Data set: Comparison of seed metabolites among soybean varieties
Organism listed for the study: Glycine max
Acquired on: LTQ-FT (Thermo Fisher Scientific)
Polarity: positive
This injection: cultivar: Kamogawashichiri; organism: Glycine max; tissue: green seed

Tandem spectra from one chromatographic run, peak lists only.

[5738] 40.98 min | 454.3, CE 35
313.3 (772), 314.4 (93), 393.1 (59), 436.2 (999), 437.3 (109)

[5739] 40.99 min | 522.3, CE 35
184.1 (999), 185.1 (79), 502.4 (551), 503.4 (168), 504.5 (31)

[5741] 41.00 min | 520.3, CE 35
184.1 (999), 185.2 (56), 502.4 (447), 503.5 (114)

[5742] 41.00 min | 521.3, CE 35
184.1 (999), 185.2 (53), 502.4 (495), 503.3 (112)

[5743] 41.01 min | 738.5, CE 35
595.5 (27), 597.5 (999), 598.5 (424)

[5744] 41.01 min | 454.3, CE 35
313.3 (770), 314.4 (75), 393.2 (59), 435.6 (57), 436.2 (999), 437.3 (87)

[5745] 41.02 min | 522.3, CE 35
184.1 (999), 185.2 (65), 502.4 (527), 503.4 (145)

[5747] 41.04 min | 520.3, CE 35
184.1 (999), 185.1 (43), 502.4 (436), 503.5 (138)

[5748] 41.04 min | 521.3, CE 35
184.1 (999), 185.2 (48), 502.3 (538), 503.4 (130), 504.5 (23)

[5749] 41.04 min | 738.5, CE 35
595.6 (27), 597.5 (999), 598.5 (320)

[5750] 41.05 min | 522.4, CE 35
184.1 (999), 185.2 (75), 502.4 (570), 503.4 (161), 504.4 (28)

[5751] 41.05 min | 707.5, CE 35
317.4 (33), 595.5 (999), 596.6 (189)

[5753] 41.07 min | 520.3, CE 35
184.2 (999), 185.2 (44), 502.4 (452), 503.4 (124)

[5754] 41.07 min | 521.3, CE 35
184.1 (999), 185.1 (58), 502.4 (427), 503.4 (134)

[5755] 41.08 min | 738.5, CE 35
595.5 (30), 597.4 (999), 598.5 (304)

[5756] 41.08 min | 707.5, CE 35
317.3 (44), 577.5 (22), 595.5 (999), 596.6 (183)

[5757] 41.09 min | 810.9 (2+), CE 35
666.1 (261), 679.9 (610), 680.5 (502), 722.6 (376), 727.7 (127), 736.3 (999), 737.0 (851), 787.7 (122), 788.5 (159), 793.3 (178), 1164.6 (310), 1165.7 (140), 1221.6 (156), 1222.7 (115)

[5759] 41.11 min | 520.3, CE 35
184.1 (999), 185.2 (58), 502.4 (414), 503.4 (122)

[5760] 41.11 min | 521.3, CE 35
184.1 (999), 185.1 (48), 502.4 (499), 503.4 (122)

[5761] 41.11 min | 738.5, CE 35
595.6 (28), 597.4 (999), 598.5 (361)

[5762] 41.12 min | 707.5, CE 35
317.3 (35), 521.4 (21), 559.6 (22), 577.5 (26), 595.5 (999), 596.6 (213)

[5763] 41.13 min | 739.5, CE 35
595.5 (21), 597.5 (999), 598.5 (393), 599.5 (104)

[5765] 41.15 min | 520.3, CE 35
184.1 (999), 185.1 (47), 502.4 (440), 503.5 (140)

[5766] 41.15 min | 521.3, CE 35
184.1 (999), 185.1 (53), 502.4 (516), 503.4 (136), 504.4 (22)

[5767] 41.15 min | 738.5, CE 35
595.6 (30), 597.5 (999), 598.5 (291)

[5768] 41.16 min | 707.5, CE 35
317.4 (41), 521.5 (23), 577.5 (22), 595.5 (999), 596.5 (176)

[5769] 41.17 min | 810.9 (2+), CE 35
666.1 (153), 680.1 (582), 681.0 (138), 722.7 (183), 736.6 (999), 737.5 (182), 788.1 (190), 789.1 (66), 793.5 (91), 1065.6 (103), 1164.6 (191), 1165.6 (114), 1221.7 (85), 1222.6 (85)

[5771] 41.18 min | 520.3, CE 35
184.1 (999), 185.2 (40), 502.4 (486), 503.5 (133)

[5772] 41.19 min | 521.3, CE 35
184.1 (999), 185.2 (48), 502.4 (508), 503.4 (139), 504.4 (24)

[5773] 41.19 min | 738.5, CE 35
595.5 (33), 597.5 (999), 598.5 (319)

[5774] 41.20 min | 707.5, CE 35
317.3 (32), 595.5 (999), 596.6 (196)

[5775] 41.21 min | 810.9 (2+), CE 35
666.1 (273), 680.1 (898), 680.8 (135), 722.3 (115), 723.0 (166), 736.4 (946), 737.1 (999), 738.0 (129), 788.2 (271), 793.2 (109), 1065.5 (118), 1164.6 (361), 1165.7 (148), 1221.6 (135)

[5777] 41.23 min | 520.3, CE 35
184.1 (999), 185.2 (60), 502.4 (482), 503.5 (128)

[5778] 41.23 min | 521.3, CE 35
184.1 (999), 185.2 (36), 502.4 (508), 503.4 (144)

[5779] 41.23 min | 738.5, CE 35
595.5 (39), 596.9 (58), 597.5 (999), 598.5 (370)

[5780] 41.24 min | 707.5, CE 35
317.4 (46), 595.5 (999), 596.6 (196), 614.1 (25)

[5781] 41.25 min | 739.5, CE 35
595.4 (27), 597.5 (999), 598.5 (403), 599.5 (96)

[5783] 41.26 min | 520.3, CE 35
184.1 (999), 185.1 (44), 502.4 (450), 503.4 (143)

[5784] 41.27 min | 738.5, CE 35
595.5 (21), 597.4 (999), 598.5 (356)

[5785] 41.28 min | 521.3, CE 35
184.1 (999), 185.2 (52), 502.4 (536), 503.4 (105), 504.5 (20)

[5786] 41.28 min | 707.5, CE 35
317.4 (42), 539.7 (34), 595.5 (999), 596.6 (201)

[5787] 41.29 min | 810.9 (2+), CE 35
666.1 (159), 680.2 (542), 681.1 (120), 722.4 (58), 723.2 (103), 736.7 (999), 737.6 (171), 788.1 (138), 789.0 (67), 1065.5 (77), 1164.5 (202), 1165.6 (93), 1221.6 (74), 1222.7 (60)

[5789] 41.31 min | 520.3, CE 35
184.1 (999), 185.1 (43), 502.4 (507), 503.5 (110)

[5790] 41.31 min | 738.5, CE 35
595.5 (49), 597.5 (999), 598.6 (361)

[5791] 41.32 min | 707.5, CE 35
317.4 (33), 577.6 (30), 595.5 (999), 596.5 (194)

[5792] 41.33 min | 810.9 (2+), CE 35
665.9 (111), 666.6 (92), 680.2 (610), 722.4 (97), 723.2 (71), 727.9 (70), 736.7 (999), 737.5 (154), 787.9 (86), 788.6 (90), 793.7 (68), 1164.6 (203), 1165.5 (95), 1221.6 (93)

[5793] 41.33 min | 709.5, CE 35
317.4 (54), 578.5 (29), 595.5 (999), 596.5 (779), 597.5 (993), 598.5 (234)

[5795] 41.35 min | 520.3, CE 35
184.1 (999), 185.2 (40), 502.4 (431), 503.4 (81)

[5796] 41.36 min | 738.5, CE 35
595.6 (42), 597.5 (999), 598.5 (338)

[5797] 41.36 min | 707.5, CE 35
317.4 (43), 577.7 (24), 595.5 (999), 596.6 (196)

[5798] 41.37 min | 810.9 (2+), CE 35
666.1 (357), 680.1 (990), 681.0 (229), 722.7 (249), 736.4 (999), 737.1 (864), 788.2 (334), 789.2 (81), 793.4 (138), 1065.5 (126), 1164.5 (279), 1165.6 (157), 1221.7 (122), 1222.6 (93)

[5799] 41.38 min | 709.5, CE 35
317.2 (59), 540.5 (25), 578.6 (20), 595.5 (999), 596.5 (851), 597.5 (884), 598.5 (292), 613.5 (21)

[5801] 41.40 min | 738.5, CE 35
595.4 (66), 596.9 (94), 597.5 (999), 598.6 (357)

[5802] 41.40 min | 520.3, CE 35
184.1 (999), 185.2 (52), 502.4 (590), 503.5 (174)

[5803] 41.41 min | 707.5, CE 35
317.4 (24), 521.6 (27), 539.6 (21), 595.4 (999), 596.5 (207)

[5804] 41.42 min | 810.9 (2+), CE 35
666.1 (146), 680.1 (641), 681.1 (136), 722.6 (150), 736.7 (999), 737.6 (238), 788.2 (164), 789.1 (59), 793.7 (83), 1065.5 (96), 1164.6 (215), 1165.6 (104), 1221.6 (71), 1222.7 (70)

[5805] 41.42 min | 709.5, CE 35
317.3 (35), 559.7 (26), 577.6 (26), 595.5 (999), 596.5 (830), 597.5 (959), 598.6 (226), 613.5 (23)

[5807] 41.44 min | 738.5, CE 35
595.5 (58), 597.4 (999), 598.5 (354)

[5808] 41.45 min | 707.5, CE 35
317.2 (30), 577.6 (26), 595.5 (999), 596.6 (237)

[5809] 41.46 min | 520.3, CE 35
184.1 (999), 185.2 (44), 502.4 (509), 503.4 (127)

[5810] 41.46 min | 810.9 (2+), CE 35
665.8 (89), 666.7 (74), 679.8 (329), 680.4 (272), 681.1 (85), 722.6 (92), 736.6 (999), 737.6 (158), 788.2 (143), 793.2 (70), 1065.5 (87), 1164.6 (176), 1165.6 (107), 1221.7 (89)

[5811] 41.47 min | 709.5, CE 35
317.3 (44), 595.5 (999), 596.5 (821), 597.5 (818), 598.6 (214), 613.4 (24), 689.6 (28), 690.9 (21)

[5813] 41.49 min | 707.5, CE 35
317.3 (42), 577.5 (33), 595.5 (999), 596.6 (210)

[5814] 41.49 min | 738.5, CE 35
595.6 (53), 597.5 (999), 598.5 (388)

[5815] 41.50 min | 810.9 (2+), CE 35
666.1 (243), 680.1 (909), 681.1 (195), 722.3 (102), 723.1 (191), 728.2 (112), 736.4 (999), 737.1 (940), 788.1 (203), 793.2 (161), 1065.6 (146), 1164.6 (337), 1165.6 (222), 1221.6 (134)

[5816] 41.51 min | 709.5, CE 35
317.3 (60), 504.6 (25), 561.6 (21), 577.4 (21), 595.5 (958), 596.5 (799), 597.5 (999), 598.5 (209), 613.8 (29), 689.4 (23)

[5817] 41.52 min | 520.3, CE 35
184.1 (999), 185.1 (43), 502.4 (441), 503.4 (118)

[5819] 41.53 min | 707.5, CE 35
317.4 (32), 577.5 (28), 595.5 (999), 596.5 (199)

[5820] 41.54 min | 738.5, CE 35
595.4 (53), 597.4 (999), 598.6 (371)

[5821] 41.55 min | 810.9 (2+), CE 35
666.0 (157), 679.9 (349), 680.6 (386), 722.5 (116), 736.6 (999), 737.6 (144), 787.9 (76), 788.6 (112), 793.6 (59), 1065.6 (81), 1066.6 (56), 1164.6 (192), 1165.6 (119), 1221.6 (105)

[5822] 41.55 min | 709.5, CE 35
317.3 (44), 318.4 (31), 540.5 (23), 579.8 (25), 595.5 (999), 596.5 (928), 597.5 (935), 598.5 (239)

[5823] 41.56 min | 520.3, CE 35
184.1 (999), 185.2 (32), 501.8 (64), 502.5 (546), 503.5 (140)

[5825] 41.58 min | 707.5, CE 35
317.4 (35), 521.5 (21), 577.6 (21), 595.5 (999), 596.5 (177)

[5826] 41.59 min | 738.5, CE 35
595.5 (67), 597.5 (999), 598.5 (379)

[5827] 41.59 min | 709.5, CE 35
317.3 (56), 335.5 (22), 521.6 (22), 560.6 (23), 577.6 (22), 578.6 (27), 595.5 (986), 596.5 (749), 597.5 (999), 598.6 (229), 613.6 (50), 689.7 (22)

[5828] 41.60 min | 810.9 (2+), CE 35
666.1 (191), 680.1 (635), 681.0 (120), 722.4 (125), 723.0 (87), 736.7 (999), 737.6 (196), 788.1 (208), 793.3 (71), 1065.5 (88), 1164.6 (200), 1165.6 (132), 1221.6 (112), 1222.6 (67)

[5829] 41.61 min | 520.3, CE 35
184.1 (999), 185.2 (68), 502.4 (594), 503.4 (205)

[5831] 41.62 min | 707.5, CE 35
317.3 (41), 559.4 (23), 577.5 (34), 595.5 (999), 596.5 (225)

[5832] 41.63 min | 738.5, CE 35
595.4 (63), 597.5 (999), 598.5 (361)

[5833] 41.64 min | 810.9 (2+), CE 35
666.1 (173), 679.9 (320), 680.7 (333), 722.6 (164), 728.0 (68), 736.7 (999), 737.6 (174), 787.8 (90), 788.5 (82), 793.8 (76), 1065.5 (76), 1164.6 (184), 1165.6 (123), 1221.6 (121)

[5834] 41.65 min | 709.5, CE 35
317.2 (32), 577.6 (24), 595.5 (999), 596.5 (779), 597.5 (944), 598.6 (213), 613.5 (27)

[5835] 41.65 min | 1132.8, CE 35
665.3 (31), 892.2 (23), 1043.3 (43), 1101.4 (999), 1102.7 (32)

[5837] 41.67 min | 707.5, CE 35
317.4 (37), 577.4 (33), 595.5 (999), 596.5 (198)

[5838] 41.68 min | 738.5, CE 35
595.4 (60), 597.4 (999), 598.5 (333)

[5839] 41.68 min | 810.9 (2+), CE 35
666.0 (190), 679.9 (387), 680.6 (336), 722.6 (189), 736.6 (999), 737.6 (217), 788.1 (113), 793.3 (91), 1065.5 (81), 1066.6 (60), 1164.6 (231), 1165.6 (119), 1221.5 (89), 1222.6 (62)

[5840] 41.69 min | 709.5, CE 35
317.4 (41), 521.4 (33), 578.5 (22), 595.6 (999), 596.5 (703), 597.5 (947), 598.5 (211), 613.7 (33)

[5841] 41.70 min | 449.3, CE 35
169.1 (127), 187.1 (26), 245.3 (85), 263.3 (57), 337.4 (226), 431.1 (999)

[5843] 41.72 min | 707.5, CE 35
317.3 (35), 559.4 (25), 595.5 (999), 596.6 (202), 689.4 (34)

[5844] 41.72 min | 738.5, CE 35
595.5 (83), 597.5 (999), 598.5 (310)

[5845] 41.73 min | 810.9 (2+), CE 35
665.9 (176), 666.5 (136), 680.1 (999), 722.7 (256), 736.3 (975), 737.0 (854), 737.6 (291), 787.9 (218), 788.7 (185), 793.2 (151), 1065.5 (150), 1164.6 (386), 1165.6 (223), 1221.7 (186)

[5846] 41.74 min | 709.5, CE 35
317.4 (71), 539.4 (31), 579.4 (24), 595.5 (927), 596.5 (747), 597.5 (999), 598.7 (178)
